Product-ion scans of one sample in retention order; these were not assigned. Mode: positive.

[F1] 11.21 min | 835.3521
ProductMz	INTENSITY
209.096	999
181.101	333
210.099	175
226.122	165
166.077	137
165.070	66
194.072	61
182.104	53
120.081	51
833.452	39
191.085	34
219.091	33
227.126	30
134.096	29
184.112	25
167.082	21
211.102	17
653.279	15
198.127	13
165.102	12
653.778	12
618.764	12

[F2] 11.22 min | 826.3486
ProductMz	INTENSITY
209.096	999
181.101	322
210.099	185
166.078	154
226.122	142
165.070	76
194.072	70
182.104	59
120.081	57
191.085	41
134.096	33
219.092	33
227.126	31
167.082	21
184.112	21
211.102	20
653.277	19
653.776	14
179.086	13
207.113	12
195.076	12
153.070	12

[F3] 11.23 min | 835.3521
ProductMz	INTENSITY
209.096	999
181.101	321
210.099	183
226.122	160
166.077	142
165.070	77
194.072	67
120.081	61
182.104	51
191.085	41
219.091	35
134.096	33
227.125	29
184.112	25
167.082	25
653.278	19
211.102	16
179.086	15
653.779	15
195.076	13
198.128	12

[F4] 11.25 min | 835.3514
ProductMz	INTENSITY
209.096	999
181.101	321
210.099	190
226.122	182
166.077	140
194.072	67
165.070	65
120.081	53
182.104	49
191.085	39
219.091	36
134.096	34
227.125	28
184.112	26
653.278	19
167.081	19
211.102	14
179.085	13
165.102	12
198.128	12
153.069	12

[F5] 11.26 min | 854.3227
ProductMz	INTENSITY
764.296	999
764.798	803
742.283	782
773.805	622
773.298	538
742.784	529
765.298	430
743.285	347
751.291	320
727.787	300
751.789	299
774.303	293
209.097	205
765.798	161
733.277	147
755.792	142
728.286	140
752.296	137
733.775	132
755.291	129
705.774	119
727.274	117

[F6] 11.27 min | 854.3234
ProductMz	INTENSITY
764.295	999
764.795	923
742.284	816
773.302	798
742.786	781
773.803	587
765.299	419
751.294	387
743.290	370
727.789	336
774.299	294
209.096	271
751.788	228
767.307	223
755.792	214
728.286	203
765.799	202
719.772	193
733.279	190
733.779	187
743.789	171
755.292	162

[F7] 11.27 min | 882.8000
ProductMz	INTENSITY
209.096	999
224.107	673
242.117	524
225.090	326
197.096	260
181.101	245
240.102	231
226.122	220
169.101	203
212.007	182
214.122	153
210.100	139
214.005	136
166.077	122
243.120	114
207.113	72
865.430	65
165.103	56
225.110	51
189.087	49
165.070	42
194.073	41

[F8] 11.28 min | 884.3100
ProductMz	INTENSITY
209.096	999
224.107	429
226.122	367
242.117	329
181.101	319
225.091	175
197.096	157
214.005	152
210.099	148
166.077	112
225.109	80
240.101	67
169.101	64
865.431	63
212.006	54
207.112	46
165.070	38
804.314	38
796.259	37
194.073	35
243.121	34
214.122	33

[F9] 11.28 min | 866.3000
ProductMz	INTENSITY
209.096	999
181.101	304
864.479	204
846.468	156
226.123	153
166.077	151
210.099	116
120.081	101
847.460	85
845.461	83
194.072	65
165.070	61
863.458	44
212.107	28
855.410	26
182.104	22
748.898	21
219.091	21
184.112	21
855.901	20
849.408	19
490.452	16

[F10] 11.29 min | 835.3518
ProductMz	INTENSITY
209.096	999
181.101	328
210.099	210
226.122	162
166.078	132
165.070	67
194.072	64
182.104	59
120.081	59
191.085	38
219.091	31
227.126	27
134.096	26
167.082	24
184.112	23
211.102	18
195.076	17

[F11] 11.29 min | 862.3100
ProductMz	INTENSITY
845.463	999
846.464	423
209.096	321
210.099	112
181.101	94
226.122	45
855.399	32
855.913	32
166.077	31
828.429	30
212.106	30
829.442	28
289.783	24
133.086	18
165.069	16
184.111	16
120.081	15

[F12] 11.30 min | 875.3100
ProductMz	INTENSITY
209.096	999
226.122	320
181.101	301
210.099	171
166.078	116
815.417	89
165.070	69
194.072	61
182.104	56
184.112	54
816.424	53
212.107	46
227.126	44
191.085	36
868.043	26
214.005	18
198.127	17
240.102	16
767.804	16
219.091	15
211.103	14

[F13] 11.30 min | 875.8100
ProductMz	INTENSITY
209.096	999
226.122	350
181.101	331
210.099	190
166.078	137
165.070	92
815.416	90
194.072	77
227.126	58
191.086	46
184.112	46
182.104	35
219.092	35
212.107	33
212.007	20
816.414	18
788.257	17
195.079	16
167.084	16
198.128	15

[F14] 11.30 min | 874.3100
ProductMz	INTENSITY
209.096	999
181.101	356
226.122	320
166.077	145
210.099	132
815.414	101
165.070	76
194.073	64
227.126	52
184.112	50
182.105	47
191.085	42
767.301	42
212.107	41
816.420	41
214.005	36
219.092	32
195.079	17
167.084	16

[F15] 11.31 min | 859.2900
ProductMz	INTENSITY
209.096	999
181.101	354
212.107	234
210.099	169
166.077	134
226.122	134
165.070	72
194.073	70
120.081	63
184.112	61
167.085	60
182.105	33
191.085	28
213.110	24
219.092	23
800.423	21
689.284	20
751.957	18
485.169	18
227.126	17
207.113	17
214.004	16

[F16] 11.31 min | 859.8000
ProductMz	INTENSITY
209.096	999
181.101	343
212.107	265
210.099	180
166.077	161
226.122	138
165.070	100
120.081	95
167.084	87
184.112	63
194.073	41
182.104	37
209.076	36
195.080	35
767.308	30
219.091	29
213.111	29
768.316	24
800.407	23
191.086	22
490.228	20
509.549	19

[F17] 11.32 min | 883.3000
ProductMz	INTENSITY
209.096	999
226.122	339
181.101	318
804.315	199
802.313	173
212.007	149
210.100	149
214.005	139
166.078	107
224.106	97
225.092	87
242.117	56
699.732	55
194.073	54
681.719	51
805.320	51
189.087	49
865.426	48
691.222	48
690.223	45
165.069	42
704.220	41

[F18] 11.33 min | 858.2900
ProductMz	INTENSITY
209.096	999
212.107	594
181.101	306
210.099	147
195.081	146
166.077	140
226.122	131
120.081	108
165.070	98
167.085	95
855.907	76
856.411	74
213.110	42
191.085	39
184.112	36
800.405	33
194.072	33
219.092	31
182.104	28
170.096	24
847.907	23
212.006	19

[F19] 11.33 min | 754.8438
ProductMz	INTENSITY
209.096	999
181.101	304
226.123	184
210.099	174
166.078	86
120.081	54
194.072	49
134.096	47
165.069	44
182.105	40
227.125	37
219.092	33
191.085	17
133.085	16
184.112	16
636.774	14
207.113	13
131.049	11
654.826	10

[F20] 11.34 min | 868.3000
ProductMz	INTENSITY
212.107	999
209.096	343
167.085	221
195.080	210
213.110	151
181.101	124
120.081	120
184.112	97
166.077	62
210.099	60
226.123	60
170.096	49
165.070	43
866.429	36
196.083	32
214.005	28
212.006	28
359.175	28
168.088	27
194.072	26
152.062	26

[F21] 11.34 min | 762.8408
ProductMz	INTENSITY
209.096	999
181.101	270
226.123	152
210.099	138
166.077	100
120.081	68
194.072	58
182.105	41
134.097	41
165.070	38
219.092	32
184.111	21
227.126	21
653.281	13
191.085	12
715.588	11

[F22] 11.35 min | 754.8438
ProductMz	INTENSITY
209.096	999
181.101	309
226.122	181
210.099	164
166.077	99
120.081	56
194.072	48
182.104	29
133.085	26
165.069	23
184.113	20
227.126	19
605.183	17
748.317	15
134.096	14
482.505	13
307.757	13
185.117	12
111.011	12
137.876	11

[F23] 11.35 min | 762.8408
ProductMz	INTENSITY
209.096	999
181.101	266
226.123	162
210.099	118
166.078	114
194.073	70
120.081	59
165.070	32
182.105	19
134.096	17
191.086	16
447.255	15
477.017	15
370.745	15
184.111	14
486.368	13
319.952	13

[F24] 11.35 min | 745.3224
ProductMz	INTENSITY
209.096	999
181.101	311
210.099	196
226.122	90
133.085	73
194.072	68
182.104	68
240.799	60
727.726	50
120.081	49
515.141	46

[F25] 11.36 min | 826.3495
ProductMz	INTENSITY
209.096	999
181.101	374
210.100	192
226.123	96
165.070	79
166.077	78
120.081	61
194.074	38
129.070	33
141.071	30

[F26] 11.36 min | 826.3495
ProductMz	INTENSITY
209.096	999
181.101	315
210.099	93
166.077	87
226.123	77
120.081	67
800.150	54
497.764	51
427.693	46
182.105	43
209.930	36
179.032	34
131.877	31
126.056	26
120.162	25

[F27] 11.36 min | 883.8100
ProductMz	INTENSITY
209.096	999
181.101	302
210.099	178
226.122	157
166.078	135
804.313	94
165.070	94
214.005	93
212.006	77
194.072	63
802.320	63
699.232	61
690.716	52
182.105	51
682.219	46
698.234	44
207.113	43
680.716	39
805.304	39
165.102	38
690.222	38
681.718	35

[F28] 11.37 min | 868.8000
ProductMz	INTENSITY
209.096	999
212.107	345
181.101	301
210.099	197
226.122	162
166.078	141
165.070	85
120.081	84
195.080	81
167.085	77
194.072	69
184.112	64
213.110	58
182.104	53
219.091	36
191.085	35
227.125	29
795.263	26
214.005	25
211.102	23
795.764	23

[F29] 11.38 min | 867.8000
ProductMz	INTENSITY
209.096	999
181.101	314
212.107	211
210.099	179
226.122	158
166.078	152
165.070	93
194.073	75
120.081	70
195.080	58
167.085	54
182.104	53
184.112	49
191.085	35
219.091	35
213.110	33
227.126	30
212.007	18

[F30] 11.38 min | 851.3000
ProductMz	INTENSITY
209.096	999
181.101	329
210.099	166
166.078	154
226.122	138
194.073	76
165.070	75
120.081	58
182.104	49
191.085	45
219.091	31
184.112	24
227.126	24
167.082	21
179.085	17
849.393	16
211.102	14

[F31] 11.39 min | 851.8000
ProductMz	INTENSITY
209.096	999
181.101	347
210.099	191
166.077	148
226.122	137
165.070	81
194.072	81
120.081	53
182.104	50
191.085	43
219.091	37
184.112	27
167.082	26
227.126	21
195.076	14
214.005	13
179.085	13
198.128	12

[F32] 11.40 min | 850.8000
ProductMz	INTENSITY
209.096	999
181.101	350
210.099	167
166.078	150
226.122	139
194.073	81
165.070	74
120.081	55
182.105	53
191.085	41
219.091	28
184.112	25
167.081	23
227.126	22
211.102	16
153.069	15
179.085	15

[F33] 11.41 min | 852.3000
ProductMz	INTENSITY
209.096	999
181.101	375
210.099	190
166.078	165
226.123	136
194.072	88
165.070	87
182.104	60
120.081	54
191.086	46
219.091	46
184.112	30
167.082	26
227.126	23
211.102	21
179.085	11
198.128	10

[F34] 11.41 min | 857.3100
ProductMz	INTENSITY
209.096	999
181.101	340
166.078	152
210.099	143
226.122	142
165.070	84
194.073	76
120.081	54
182.104	44
191.085	37
219.091	35
184.112	27
167.082	21
227.126	20
179.085	15
207.113	12

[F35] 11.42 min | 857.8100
ProductMz	INTENSITY
209.096	999
181.101	336
210.099	157
166.078	145
226.122	143
165.070	80
194.072	66
120.081	49
182.104	44
191.085	43
219.092	36
184.112	26
167.082	18
227.126	16

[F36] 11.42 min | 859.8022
ProductMz	INTENSITY
209.096	999
181.101	368
210.099	190
166.077	169
226.122	148
165.070	100
194.072	79
182.104	63
120.081	56
191.085	49
167.081	34
219.091	29
227.126	26
184.112	22
211.102	20
214.005	17

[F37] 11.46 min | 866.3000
ProductMz	INTENSITY
209.096	999
181.101	347
210.099	155
166.078	150
226.122	140
165.070	94
194.072	77
120.081	56
182.105	54
191.085	45
219.091	35
184.112	26
167.081	25
227.126	25
179.085	18
211.102	16

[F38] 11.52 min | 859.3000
ProductMz	INTENSITY
209.096	999
181.101	328
210.100	162
166.077	160
226.122	141
165.070	87
120.081	45
191.085	34
225.090	31
182.104	30
194.072	28
748.643	28
219.092	25
184.112	24
362.414	19
304.185	17
218.797	17
162.001	14
159.090	14
124.867	11

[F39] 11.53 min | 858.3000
ProductMz	INTENSITY
209.096	999
181.101	333
226.122	159
210.099	128
166.078	120
194.072	64
165.070	60
120.081	46
225.091	39
774.875	39
182.104	36
711.851	32
653.818	31
646.733	30
360.316	30
596.116	28
191.086	26
331.816	24
330.217	23
156.988	21

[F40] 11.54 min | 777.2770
ProductMz	INTENSITY
209.096	999
181.101	350
210.099	171
166.078	129
226.122	115
194.073	71
182.104	58
165.070	56
120.081	45
219.091	39
191.085	38
227.126	22
167.081	21
184.112	21
179.085	15
211.102	15
214.004	15
153.069	12

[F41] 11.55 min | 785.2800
ProductMz	INTENSITY
209.096	999
181.101	330
210.099	164
166.078	144
226.122	142
194.072	66
165.070	60
120.081	52
182.104	51
191.085	39
219.091	32
184.112	25
227.125	24
167.081	22
214.005	15
212.007	13
211.102	13
198.128	13

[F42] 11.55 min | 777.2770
ProductMz	INTENSITY
209.096	999
181.101	330
210.099	176
166.077	134
226.122	120
194.072	70
165.070	63
182.104	52
120.081	46
219.091	43
191.085	39
167.082	28
227.126	20
184.112	18
212.007	16
214.004	14
179.085	14
211.102	14
195.076	13

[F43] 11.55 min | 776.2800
ProductMz	INTENSITY
209.096	999
181.101	323
210.099	145
166.077	124
226.122	121
194.072	68
165.070	56
182.104	48
120.081	47
219.091	39
191.085	35
184.112	23
212.006	18
167.081	17
227.126	15
214.004	15
153.069	14

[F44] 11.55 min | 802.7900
ProductMz	INTENSITY
209.096	999
181.101	303
210.099	170
226.122	159
166.077	122
194.072	64
165.069	56
182.104	47
120.081	47
191.085	34
219.091	32
227.125	27
184.112	23
167.081	19
211.102	17
214.005	15
212.006	13
198.127	12

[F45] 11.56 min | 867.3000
ProductMz	INTENSITY
209.096	999
181.101	387
166.078	175
210.099	162
226.122	150
165.070	95
194.073	70
191.085	61
120.081	61
182.104	52
219.091	40
184.112	27
227.124	19
167.081	13
207.113	11

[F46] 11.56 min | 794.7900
ProductMz	INTENSITY
209.096	999
181.101	289
210.099	174
226.122	160
166.078	113
194.073	57
165.070	55
182.104	48
120.081	48
219.091	34
191.085	34
227.126	32
184.112	24
167.081	19
214.004	16
211.103	15
212.007	14
198.127	12

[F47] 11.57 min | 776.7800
ProductMz	INTENSITY
209.096	999
181.101	316
210.099	184
166.078	138
226.122	125
194.072	68
165.070	54
182.104	51
120.081	41
191.086	39
219.091	37
184.112	24
167.082	17
227.126	17
179.085	16
214.005	16
211.103	13
212.007	13

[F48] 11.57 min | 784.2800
ProductMz	INTENSITY
209.096	999
181.101	354
210.099	162
226.122	146
166.078	133
194.073	74
182.104	49
165.070	48
120.081	45
191.085	36
219.091	31
167.082	22
184.111	19
227.126	19
212.007	18
214.005	15
179.085	13

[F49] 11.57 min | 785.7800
ProductMz	INTENSITY
209.096	999
181.101	315
210.099	175
166.078	134
226.122	120
194.072	71
165.070	60
120.081	54
182.104	52
191.085	44
219.091	35
227.126	26
167.081	20
211.102	18
184.112	15

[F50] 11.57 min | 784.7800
ProductMz	INTENSITY
209.096	999
181.101	343
210.099	167
226.122	138
166.078	129
194.073	74
165.070	57
182.105	50
120.081	43
191.085	34
219.092	33
227.125	21
167.081	21
184.112	19
212.007	17
198.128	16
214.005	15
211.102	13

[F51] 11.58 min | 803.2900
ProductMz	INTENSITY
209.096	999
181.101	307
210.099	178
226.122	153
166.078	118
194.073	68
165.070	56
182.104	49
120.081	46
191.085	32
219.092	30
227.126	27
184.112	24
167.082	20
211.102	17
214.004	15
198.128	12
212.006	12

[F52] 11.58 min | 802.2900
ProductMz	INTENSITY
209.096	999
181.101	296
210.099	169
226.122	156
166.077	112
194.072	59
165.070	50
182.104	45
120.081	44
191.085	33
219.091	31
184.112	26
227.126	24
167.081	17
212.006	15
131.049	14
214.005	13
179.085	12

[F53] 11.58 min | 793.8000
ProductMz	INTENSITY
209.096	999
181.101	291
226.122	158
210.099	150
166.077	110
194.072	67
165.070	48
182.104	44
120.081	40
191.085	32
219.091	30
227.125	22
184.112	21
214.004	16
167.082	16
212.007	14
211.102	12

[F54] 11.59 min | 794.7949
ProductMz	INTENSITY
209.096	999
181.101	310
210.099	170
226.122	167
166.078	126
194.073	61
165.070	52
120.081	50
182.104	46
219.091	32
191.085	29
227.126	28
184.112	24
211.102	19
167.082	18
212.007	14
214.005	13

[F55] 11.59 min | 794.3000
ProductMz	INTENSITY
209.096	999
181.101	302
226.122	165
210.099	159
166.078	112
194.073	59
165.070	55
120.081	49
182.105	47
219.092	32
191.085	32
227.126	27
184.112	22
167.081	20
212.007	19
214.005	14
211.102	14

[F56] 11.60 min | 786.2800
ProductMz	INTENSITY
209.096	999
181.101	325
210.099	177
226.122	141
166.078	136
194.072	68
165.070	65
120.081	48
182.104	48
219.092	38
191.086	32
167.082	21
227.126	20
184.112	18
131.049	16
211.102	15

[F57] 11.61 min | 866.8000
ProductMz	INTENSITY
209.096	999
181.101	302
210.099	148
166.078	143
226.122	141
165.070	94
182.104	56
120.081	56
194.073	52
191.085	40
167.082	20
227.126	19
184.113	15
219.091	15
650.219	14
212.007	12
350.265	10

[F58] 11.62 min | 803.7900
ProductMz	INTENSITY
209.096	999
181.101	303
210.099	174
226.122	163
166.077	119
120.081	60
194.073	58
165.070	56
182.104	48
219.092	31
191.085	24
184.112	22
227.126	21
576.284	21
167.082	19
179.085	17
211.102	16
195.076	15
212.007	15
198.128	14

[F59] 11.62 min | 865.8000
ProductMz	INTENSITY
209.096	999
181.101	317
210.099	168
166.078	167
226.122	131
194.072	74
165.070	72
182.105	54
120.081	52
191.085	46
845.161	18
184.112	15
219.092	14
769.712	14
356.727	13
179.085	12
227.126	12
165.101	12
280.787	12
532.208	12
458.912	11
318.001	11

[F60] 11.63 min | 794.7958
ProductMz	INTENSITY
209.096	999
181.101	363
210.099	184
226.123	166
166.078	119
194.073	71
120.081	50
165.070	47
182.104	38
191.085	34
219.091	31
227.126	30
167.082	14
184.112	13
214.004	13

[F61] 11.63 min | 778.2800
ProductMz	INTENSITY
209.096	999
181.101	457
210.099	218
166.077	80
194.073	65
226.123	58
120.081	44
165.070	42
182.105	38
508.061	36
284.019	33
378.860	31
195.076	27

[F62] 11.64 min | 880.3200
ProductMz	INTENSITY
209.096	999
181.101	344
210.099	167
166.078	157
226.122	136
165.069	107
194.073	84
182.104	50
191.085	49
219.091	44
167.082	25
212.007	21
227.126	14
624.703	13
184.113	13
666.306	12
217.097	10
431.300	10

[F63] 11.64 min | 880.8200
ProductMz	INTENSITY
209.096	999
181.101	387
166.078	172
226.122	163
210.099	154
165.070	97
194.073	95
182.105	62
212.006	27
191.085	27
219.091	27
227.126	23
184.113	20
225.091	17
224.105	17
207.113	16
214.005	16
179.085	15
669.834	15
696.167	15
198.128	14
167.082	14

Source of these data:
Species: Theonella swinhoei
Mass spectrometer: Q Exactive
Preparation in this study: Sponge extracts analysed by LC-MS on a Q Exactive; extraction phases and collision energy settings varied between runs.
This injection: material: sponge tissue
Project: Theonella swinhoei (white chemotype)
